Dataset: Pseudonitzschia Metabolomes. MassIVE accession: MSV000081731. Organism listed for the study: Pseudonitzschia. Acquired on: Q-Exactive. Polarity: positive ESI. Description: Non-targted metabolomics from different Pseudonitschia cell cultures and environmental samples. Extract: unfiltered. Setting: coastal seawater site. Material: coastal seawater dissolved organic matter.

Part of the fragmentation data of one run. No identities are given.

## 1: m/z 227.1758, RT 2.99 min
peak_list = [
    (83.0857,38),
    (100.1122,999),
    (209.1651,336),
    (227.1758,456)
]

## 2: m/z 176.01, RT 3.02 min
peak_list = [
    (78.9972,42),
    (97.0077,254),
    (106.9920,377),
    (125.0026,999),
    (130.0080,22),
    (148.0186,51),
    (158.0031,229),
    (166.0292,26),
    (176.0136,153)
]

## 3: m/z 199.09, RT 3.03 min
peak_list = [
    (78.9972,34),
    (97.0077,206),
    (106.9920,391),
    (125.0026,999),
    (148.0187,25),
    (158.0031,426),
    (176.0136,284),
    (199.0864,86)
]

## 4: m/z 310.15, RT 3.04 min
peak_list = [
    (84.0810,31),
    (86.0967,33),
    (101.0600,42),
    (124.0759,42),
    (164.0935,999),
    (165.0793,41),
    (173.0966,43),
    (246.1118,37),
    (264.1222,40),
    (282.1815,42),
    (291.9828,89),
    (292.0823,32),
    (292.1194,107),
    (292.1634,59)
]

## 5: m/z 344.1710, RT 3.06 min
peak_list = [
    (86.0966,137),
    (116.0708,86),
    (175.1117,79),
    (202.1228,408),
    (206.1180,118),
    (214.1072,145),
    (220.1339,111),
    (230.1183,108),
    (248.1283,203),
    (262.1438,281),
    (266.1388,221),
    (280.1543,490),
    (308.1487,190),
    (326.1602,999)
]

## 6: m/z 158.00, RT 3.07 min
peak_list = [
    (78.9972,88),
    (97.0076,457),
    (106.9919,431),
    (125.0024,999),
    (148.0184,26),
    (158.0028,20)
]

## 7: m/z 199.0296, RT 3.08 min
peak_list = [
    (78.9972,30),
    (97.0077,181),
    (106.9920,401),
    (125.0026,999),
    (148.0186,25),
    (158.0031,455),
    (176.0136,295)
]

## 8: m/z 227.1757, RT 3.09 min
peak_list = [
    (83.0857,43),
    (100.1122,999),
    (209.1652,336),
    (227.1758,630)
]

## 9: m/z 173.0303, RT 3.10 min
peak_list = [
    (97.0077,28),
    (99.0033,111),
    (122.0193,642),
    (132.0036,190),
    (150.0143,999),
    (173.0302,25)
]

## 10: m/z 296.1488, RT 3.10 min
peak_list = [
    (105.0700,48),
    (121.1013,39),
    (132.0808,49),
    (149.0963,216),
    (165.0912,204),
    (178.0863,49),
    (191.1069,118),
    (192.1021,106),
    (208.1335,121),
    (223.1333,50),
    (238.1075,128),
    (250.1440,307),
    (254.1391,39),
    (296.1493,999)
]

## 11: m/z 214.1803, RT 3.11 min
peak_list = [
    (81.0701,240),
    (85.0650,999),
    (99.0806,417),
    (105.0701,141),
    (111.0806,294),
    (119.0857,122),
    (133.1014,92),
    (154.1593,146),
    (179.1434,215),
    (188.9735,97),
    (196.0963,156),
    (197.1537,195),
    (208.9792,236),
    (214.1807,565)
]

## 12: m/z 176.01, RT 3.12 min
peak_list = [
    (78.9972,39),
    (97.0077,252),
    (106.9920,369),
    (125.0026,999),
    (130.0079,22),
    (148.0186,48),
    (158.0030,233),
    (166.0292,24),
    (176.0135,150)
]
